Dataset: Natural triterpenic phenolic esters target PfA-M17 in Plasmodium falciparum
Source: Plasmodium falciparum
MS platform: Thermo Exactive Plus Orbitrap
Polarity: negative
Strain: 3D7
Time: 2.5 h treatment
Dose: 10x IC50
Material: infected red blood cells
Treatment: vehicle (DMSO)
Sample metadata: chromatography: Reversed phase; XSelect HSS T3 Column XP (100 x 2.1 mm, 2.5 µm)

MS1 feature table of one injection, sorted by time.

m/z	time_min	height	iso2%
244.192	15.39	5.7e5	-
274.166	15.40	4.4e6	-
200.093	15.40	1.4e6	-
527.970	15.40	9.2e5	-
395.292	15.40	6.3e5	-
681.953	15.40	5.8e5	-
401.016	15.41	1.4e6	-
239.987	15.41	5.2e5	-
206.155	15.43	1.3e6	-
270.208	15.44	2.9e6	-
303.193	15.45	2.5e6	-
290.161	15.45	1.2e6	-
182.119	15.45	5.9e5	-
314.198	15.45	4.8e5	-
286.166	15.47	2.5e6	-
238.072	15.47	1.0e6	-
195.150	15.48	1.2e6	-
226.145	15.49	4.9e6	-
242.140	15.49	3.5e6	-
385.308	15.49	4.9e5	-
113.097	15.50	1.3e6	-
282.148	15.51	4.3e6	30
288.182	15.51	4.3e6	-
359.255	15.51	2.1e6	5
141.017	15.51	1.7e6	-
334.224	15.51	1.2e6	-
292.177	15.51	9.7e5	-
386.255	15.51	8.2e5	-
355.261	15.51	5.7e5	-
390.250	15.51	5.6e5	-
357.276	15.51	5.2e5	-
411.396	15.54	7.4e5	-
346.607	15.54	5.8e5	-
489.319	15.54	5.0e5	-
533.417	15.55	2.0e6	5
350.219	15.55	7.5e5	-
430.121	15.55	7.1e5	-
520.004	15.55	5.1e5	-
406.281	15.56	1.5e6	-
501.336	15.56	1.5e6	-
